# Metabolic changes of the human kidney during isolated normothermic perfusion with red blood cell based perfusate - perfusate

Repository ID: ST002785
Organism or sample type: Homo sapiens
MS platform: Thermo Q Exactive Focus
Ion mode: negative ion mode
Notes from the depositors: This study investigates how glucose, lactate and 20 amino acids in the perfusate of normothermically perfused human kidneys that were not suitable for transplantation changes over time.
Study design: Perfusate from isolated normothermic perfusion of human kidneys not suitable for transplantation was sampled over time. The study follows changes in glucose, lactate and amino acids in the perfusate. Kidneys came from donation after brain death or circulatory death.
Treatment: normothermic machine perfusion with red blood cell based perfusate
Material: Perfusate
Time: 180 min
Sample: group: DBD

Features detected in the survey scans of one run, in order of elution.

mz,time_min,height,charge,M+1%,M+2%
92.010,5.41,9.8e4,-,-,-
128.011,5.41,6.1e4,-,-,-
167.837,5.42,1.3e5,-,-,-
176.008,5.42,3.0e4,-,-,-
118.927,5.43,4.1e4,-,-,-
90.005,5.43,3.3e4,-,-,-
175.124,5.43,8.7e4,-,-,-
163.008,5.44,4.5e4,-,-,-
90.050,5.44,3.5e4,-,-,-
89.047,5.44,1.7e5,-,-,-
253.119,5.44,4.0e4,-,-,-
316.061,5.45,3.0e4,-,-,-
379.120,5.46,1.6e5,-,-,-
180.078,5.46,6.2e4,-,-,-
191.107,5.46,4.5e4,-,-,-
136.899,5.46,4.0e4,-,-,-
276.135,5.46,3.5e4,-,-,-
147.056,5.46,4.6e4,-,-,-
220.022,5.47,5.7e4,-,-,-
175.005,5.47,3.6e4,-,-,-
248.080,5.47,3.5e4,-,-,-
92.058,5.47,1.2e5,-,-,-
214.946,5.47,5.3e4,-,-,-
117.034,5.47,3.6e4,-,-,-
202.041,5.48,2.0e5,-,-,-
203.045,5.48,1.7e5,-,-,-
224.022,5.48,8.5e4,-,-,-
147.986,5.48,6.5e4,-,-,-
188.083,5.48,3.1e4,-,-,-
183.069,5.48,2.8e5,-,-,-
376.110,5.48,2.4e5,-,-,-
191.959,5.48,1.1e5,-,-,-
216.014,5.48,5.6e4,-,-,-
116.024,5.48,4.2e4,-,-,-
89.046,5.49,1.8e5,-,-,-
89.001,5.49,1.6e5,-,-,-
270.975,5.49,4.5e4,-,-,-
246.978,5.49,4.1e4,-,-,-
227.032,5.49,3.4e4,-,-,-
115.021,5.50,1.3e5,-,-,-
117.027,5.50,4.1e4,-,-,-
192.998,5.50,3.1e4,-,-,-
137.035,5.50,3.0e4,-,-,-
92.058,5.51,1.3e5,-,-,-
167.837,5.51,1.4e5,-,-,-
141.923,5.51,4.5e4,-,-,-
293.176,5.51,4.1e4,-,-,-
249.078,5.51,3.1e4,-,-,-
254.124,5.52,3.5e4,-,-,-
290.999,5.52,3.3e4,-,-,-
291.996,5.52,1.3e5,-,-,-
118.927,5.52,4.5e4,-,-,-
184.073,5.53,2.3e5,-,-,-
183.934,5.53,7.8e4,-,-,-
148.989,5.53,4.6e4,-,-,-
217.012,5.53,3.7e4,-,-,-
190.956,5.53,3.1e4,-,-,-
84.009,5.53,2.6e5,-,-,-
149.993,5.53,1.9e5,-,-,-
186.015,5.53,5.1e4,-,-,-
71.014,5.53,3.1e4,-,-,-
273.985,5.53,2.9e4,-,-,-
146.983,5.54,2.7e5,-,-,-
207.058,5.54,2.4e5,-,-,-
288.986,5.54,2.0e5,1,20,9
151.061,5.54,1.4e5,-,-,-
118.927,5.54,4.0e4,-,-,-
132.923,5.54,3.6e4,-,-,-
207.139,5.54,3.2e4,-,-,-
211.082,5.54,3.2e4,-,-,-
177.051,5.54,2.9e4,-,-,-
201.906,5.55,5.8e4,-,-,-
243.968,5.55,3.0e4,-,-,-
94.038,5.56,2.7e5,-,-,-
151.990,5.57,6.0e4,-,-,-
89.046,5.57,1.8e5,-,-,-
90.019,5.57,8.0e4,-,-,-
92.058,5.58,1.3e5,-,-,-
162.913,5.58,5.7e4,-,-,-
90.051,5.58,4.0e4,-,-,-
93.040,5.58,3.6e4,-,-,-
115.021,5.58,1.5e5,-,-,-
217.956,5.58,3.5e4,-,-,-
88.012,5.58,3.2e4,-,-,-
205.051,5.60,1.7e5,-,-,-
92.010,5.60,1.3e5,-,-,-
377.113,5.60,8.3e4,-,-,-
93.035,5.60,6.3e4,-,-,-
170.082,5.60,5.0e4,-,-,-
137.035,5.60,3.1e4,-,-,-
185.012,5.60,2.1e5,-,-,-
206.055,5.60,1.2e5,-,-,-
135.027,5.60,8.6e4,-,-,-
378.116,5.60,5.0e4,-,-,-
89.047,5.61,1.8e5,-,-,-
221.012,5.61,5.7e4,-,-,-
115.920,5.61,1.6e5,-,-,-
174.002,5.62,1.4e5,-,-,-
92.059,5.62,9.3e4,-,-,-
215.138,5.62,5.5e4,-,-,-
175.028,5.62,3.1e4,-,-,-
216.853,5.62,1.4e5,-,-,-
93.038,5.62,5.5e4,-,-,-
90.005,5.62,3.6e4,-,-,-
188.022,5.63,1.5e5,-,-,-
173.034,5.63,9.7e4,-,-,-
287.989,5.63,5.0e4,-,-,-
137.035,5.63,3.7e4,-,-,-
150.002,5.63,3.2e4,-,-,-
290.992,5.63,3.1e4,-,-,-
89.001,5.64,1.4e5,-,-,-
118.927,5.64,4.0e4,-,-,-
251.115,5.64,4.8e4,-,-,-
169.834,5.65,1.7e5,-,-,-
118.031,5.65,1.4e5,-,-,-
213.004,5.65,6.1e4,-,-,-
156.056,5.65,3.4e4,-,-,-
114.024,5.65,3.0e4,-,-,-
150.111,5.66,3.6e4,-,-,-
289.988,5.66,3.1e4,-,-,-
89.047,5.66,1.6e5,-,-,-
171.831,5.66,1.0e5,-,-,-
256.129,5.66,3.5e4,-,-,-
136.899,5.66,3.1e4,-,-,-
89.002,5.67,1.8e5,-,-,-
161.072,5.67,6.0e4,-,-,-
150.075,5.67,4.8e4,-,-,-
195.066,5.67,4.8e4,-,-,-
132.027,5.67,4.5e4,-,-,-
248.080,5.67,4.4e4,-,-,-
285.270,5.67,3.4e4,-,-,-
173.829,5.67,2.9e4,-,-,-
167.837,5.68,1.5e5,-,-,-
189.139,5.68,1.1e5,-,-,-
201.122,5.69,9.3e4,-,-,-
137.072,5.69,5.2e4,-,-,-
177.012,5.69,9.9e4,-,-,-
89.046,5.70,1.5e5,-,-,-
148.980,5.70,1.0e5,-,-,-
139.016,5.70,3.1e4,-,-,-
239.129,5.70,2.9e4,-,-,-
242.220,5.70,2.9e4,-,-,-
89.002,5.71,1.5e5,-,-,-
92.011,5.71,1.2e5,-,-,-
227.130,5.71,3.0e4,-,-,-
135.093,5.73,7.3e4,-,-,-
157.011,5.73,5.4e4,-,-,-
174.103,5.73,3.0e4,-,-,-
158.046,5.74,3.0e4,-,-,-
245.093,5.75,1.7e5,-,-,-
90.005,5.76,3.1e4,-,-,-
89.047,5.77,1.2e5,-,-,-
92.058,5.77,1.1e5,-,-,-
92.059,5.80,7.5e4,-,-,-
164.839,5.80,3.7e4,-,-,-
89.002,5.81,1.2e5,-,-,-
246.096,5.81,3.1e4,-,-,-
160.954,5.85,9.1e4,-,-,-
89.002,5.86,1.1e5,-,-,-
92.011,5.87,6.5e4,-,-,-
105.019,5.88,5.2e4,-,-,-
149.108,5.90,2.5e5,-,-,-
89.047,5.90,1.1e5,-,-,-
235.120,5.90,6.3e4,-,-,-
131.061,5.90,5.0e4,-,-,-
248.080,5.91,4.0e4,-,-,-
224.104,5.91,3.2e4,-,-,-
148.096,5.94,1.0e5,-,-,-
89.047,5.97,9.6e4,-,-,-
89.002,6.02,8.4e4,-,-,-
92.011,6.02,6.2e4,-,-,-
129.017,6.02,5.4e4,-,-,-
222.107,6.02,3.0e4,-,-,-
105.019,6.09,4.4e4,-,-,-
92.058,6.11,4.6e4,-,-,-
127.001,6.12,1.1e5,-,-,-
349.074,6.18,1.8e5,-,-,-
221.104,6.19,2.0e5,-,-,-
132.012,6.19,5.4e4,-,-,-
105.019,6.19,4.2e4,-,-,-
89.001,6.19,5.6e4,-,-,-
89.046,6.26,5.8e4,-,-,-
155.874,6.28,4.2e4,-,-,-
92.011,6.31,4.1e4,-,-,-
105.019,6.32,4.4e4,-,-,-
92.059,6.32,3.7e4,-,-,-
105.019,6.35,3.9e4,-,-,-
89.001,6.38,5.2e4,-,-,-
89.047,6.42,4.5e4,-,-,-
105.019,6.45,4.3e4,-,-,-
81.046,6.49,5.9e4,-,-,-
105.019,6.49,4.1e4,-,-,-
333.131,6.49,3.6e4,-,-,-
92.011,6.51,3.3e4,-,-,-
152.939,6.55,3.5e4,-,-,-
89.002,6.60,3.5e4,-,-,-
89.047,6.61,3.9e4,-,-,-
105.047,6.63,4.3e4,-,-,-
104.043,6.73,7.4e4,-,-,-
204.067,6.75,3.6e4,-,-,-
201.057,6.75,5.0e4,-,-,-
151.040,6.76,4.2e4,-,-,-
166.054,6.82,1.9e5,-,-,-
89.047,6.82,2.9e4,-,-,-
89.002,6.83,3.0e4,-,-,-
344.037,6.83,3.0e4,-,-,-
282.251,6.88,3.8e4,-,-,-
166.054,6.89,2.1e5,-,-,-
83.033,6.98,6.5e4,-,-,-
248.079,7.01,3.3e4,-,-,-
301.238,7.01,2.9e4,-,-,-
247.892,7.13,5.9e4,-,-,-
101.981,7.40,4.0e4,-,-,-
244.897,7.48,5.8e4,-,-,-
332.084,7.50,9.2e4,-,-,-
127.001,7.52,2.4e5,-,-,-
140.986,7.55,8.5e4,-,-,-
232.105,7.62,3.6e4,-,-,-
217.878,7.70,9.4e4,-,-,-
219.875,7.70,3.6e4,-,-,-
105.989,7.70,3.3e4,-,-,-
216.036,7.71,1.3e5,-,-,-
245.043,7.71,1.2e5,1,12,30
162.842,7.71,5.7e4,-,-,-
164.839,7.71,5.4e4,-,-,-
218.033,7.71,4.6e4,-,-,-
147.004,7.73,4.6e4,-,-,-
144.866,7.73,4.2e4,-,-,-
135.045,7.75,5.2e4,-,-,-
116.972,7.75,3.9e4,-,-,-
190.859,7.75,2.0e5,-,-,-
209.067,7.77,4.6e4,-,-,-
272.062,7.77,1.5e5,-,-,-
192.856,7.79,1.3e5,-,-,-
242.087,7.81,5.9e4,-,-,-
220.040,7.82,4.3e4,-,-,-
143.991,7.83,3.9e4,-,-,-
244.094,7.86,3.0e4,-,-,-
215.033,7.87,2.0e5,-,-,-
223.050,7.87,1.9e5,-,-,-
218.043,7.87,1.3e5,-,-,-
285.001,7.87,7.0e4,-,-,-
219.037,7.87,4.1e4,-,-,-
245.062,7.88,1.3e5,-,-,-
217.040,7.88,1.3e5,-,-,-
240.080,7.88,5.5e4,-,-,-
247.124,7.89,4.5e4,-,-,-
243.055,7.89,1.2e5,-,-,-
244.058,7.89,1.1e5,-,-,-
223.080,7.89,5.7e4,-,-,-
167.083,7.89,4.9e4,-,-,-
183.069,7.89,4.6e4,-,-,-
185.093,7.92,9.9e4,-,-,-
241.084,7.92,5.9e4,-,-,-
278.981,7.92,2.9e4,-,-,-
239.077,7.92,8.7e4,-,-,-
217.030,7.92,6.1e4,-,-,-
221.071,7.92,5.2e4,-,-,-
251.099,7.94,3.2e4,-,-,-
168.089,7.95,3.1e4,-,-,-
149.055,7.96,3.5e4,-,-,-
180.059,7.97,1.0e5,-,-,-
123.048,7.97,3.2e4,-,-,-
242.052,7.98,1.9e5,-,-,-
250.099,7.98,6.0e4,-,-,-
167.065,7.98,5.5e4,-,-,-
105.038,7.98,3.5e4,-,-,-
245.097,7.98,2.4e5,-,-,-
246.065,8.00,6.1e4,-,-,-
247.068,8.00,6.0e4,-,-,-
124.066,8.00,7.2e4,-,-,-
184.073,8.05,4.6e4,-,-,-
118.041,8.05,4.1e4,-,-,-
245.114,8.05,3.1e4,-,-,-
160.935,8.06,1.7e5,-,-,-
159.939,8.06,8.5e4,-,-,-
156.912,8.06,5.8e4,-,-,-
123.027,8.07,3.5e4,-,-,-
158.910,8.07,3.3e4,-,-,-
181.063,8.08,1.2e5,-,-,-
167.021,8.08,3.9e4,-,-,-
237.077,8.09,1.3e5,-,-,-
281.098,8.09,7.2e4,-,-,-
119.001,8.09,3.0e4,-,-,-
286.025,8.09,1.3e5,-,-,-
129.019,8.09,3.2e4,-,-,-
218.103,8.12,1.1e5,1,10,-
182.066,8.12,1.1e5,-,-,-
220.049,8.12,6.9e4,-,-,-
119.000,8.12,3.4e4,-,-,-
152.996,8.16,7.7e4,-,-,-
117.049,8.18,3.2e4,-,-,-
375.140,8.19,3.5e4,-,-,-
299.007,8.19,3.3e4,-,-,-
75.009,8.20,1.8e5,-,-,-
160.061,8.20,9.0e4,-,-,-
223.028,8.23,1.3e5,-,-,-
266.088,8.23,5.8e4,-,-,-
125.900,8.23,2.9e4,-,-,-
199.969,8.23,5.5e4,-,-,-
229.119,8.26,2.3e5,1,11,-
292.115,8.26,1.4e5,1,10,-
116.035,8.26,7.2e4,-,-,-
245.971,8.26,4.1e4,-,-,-
231.023,8.26,3.9e4,-,-,-
282.099,8.26,3.8e4,-,-,-
245.070,8.26,1.2e5,-,-,-
328.124,8.26,8.4e4,-,-,-
209.041,8.26,8.3e4,-,-,-
279.089,8.26,5.6e4,-,-,-
187.092,8.26,5.4e4,-,-,-
130.051,8.28,3.2e4,-,-,-
376.164,8.29,6.4e4,-,-,-
227.960,8.30,6.9e4,-,-,-
131.045,8.30,3.1e4,-,-,-
280.997,8.32,8.7e4,-,-,-
310.114,8.32,8.4e4,-,-,-
203.053,8.32,6.4e4,-,-,-
183.075,8.32,5.8e4,-,-,-
263.075,8.32,4.3e4,-,-,-
371.136,8.32,2.1e5,1,15,-
370.140,8.32,6.2e4,-,-,-
346.150,8.36,5.1e4,-,-,-
285.045,8.37,2.3e5,-,-,-
127.076,8.38,8.1e4,-,-,-
163.061,8.38,4.6e4,-,-,-
227.077,8.38,4.1e4,-,-,-
147.045,8.39,7.6e4,-,-,-
215.129,8.39,4.8e4,-,-,-
284.049,8.39,6.0e4,-,-,-
242.096,8.39,5.0e4,-,-,-
125.900,8.40,3.2e4,-,-,-
326.088,8.40,6.4e4,-,-,-
246.074,8.40,4.4e4,-,-,-
283.078,8.42,4.8e4,-,-,-
141.067,8.42,4.3e4,-,-,-
125.900,8.44,3.0e4,-,-,-
260.059,8.45,3.5e4,-,-,-
119.001,8.45,3.0e4,-,-,-
218.103,8.46,3.2e4,-,-,-
162.893,8.47,3.5e4,-,-,-
214.047,8.48,5.2e4,-,-,-
140.986,8.53,7.4e4,-,-,-
115.921,8.55,7.7e4,-,-,-
173.045,8.57,5.9e4,-,-,-
312.165,8.57,3.0e4,-,-,-
125.900,8.58,3.2e4,-,-,-
223.028,8.61,3.6e4,-,-,-
240.871,8.63,4.1e4,-,-,-
226.075,8.64,8.2e4,-,-,-
131.084,8.64,3.5e4,-,-,-
134.973,8.64,3.1e4,-,-,-
212.089,8.65,1.0e5,-,-,-
250.068,8.65,7.9e4,-,-,-
186.060,8.65,4.1e4,-,-,-
230.012,8.65,3.9e4,-,-,-
180.956,8.65,3.4e4,-,-,-
131.035,8.66,5.1e4,-,-,-
417.173,8.66,4.8e4,-,-,-
132.091,8.66,4.0e4,-,-,-
119.001,8.67,3.0e4,-,-,-
123.902,8.67,7.9e4,-,-,-
248.053,8.68,3.7e4,-,-,-
287.082,8.70,7.1e4,-,-,-
135.894,8.71,2.4e5,-,-,-
98.967,8.71,2.3e5,-,-,-
132.900,8.71,1.1e5,-,-,-
324.052,8.71,1.1e5,-,-,-
190.052,8.71,1.0e5,-,-,-
130.957,8.71,9.8e4,-,-,-
279.089,8.71,9.1e4,-,-,-
140.986,8.71,8.6e4,-,-,-
187.042,8.71,6.0e4,-,-,-
208.934,8.71,6.0e4,-,-,-
137.892,8.71,5.8e4,-,-,-
188.045,8.71,3.2e4,-,-,-
136.863,8.74,2.7e5,-,-,-
140.986,8.74,8.4e4,-,-,-
176.983,8.74,7.9e4,-,-,-
219.077,8.74,3.3e4,-,-,-
125.900,8.78,3.2e4,-,-,-
186.017,8.80,3.4e4,-,-,-
138.860,8.80,3.4e4,-,-,-
201.113,8.83,4.4e4,-,-,-
306.130,8.83,5.2e4,-,-,-
119.070,8.84,3.2e4,-,-,-
116.050,8.85,3.0e4,-,-,-
299.070,8.87,5.6e4,-,-,-
225.064,8.88,4.9e4,-,-,-
490.168,8.90,5.4e4,1,28,-
96.986,8.91,5.7e4,-,-,-
140.986,8.92,8.8e4,-,-,-
158.061,8.92,8.3e4,-,-,-
285.085,8.93,5.4e4,-,-,-
144.045,8.93,4.7e4,-,-,-
287.081,8.95,9.1e4,-,-,-
130.042,8.95,2.9e4,-,-,-
178.072,8.96,5.2e4,-,-,-
96.986,8.96,5.6e4,-,-,-
243.135,8.98,7.7e4,-,-,-
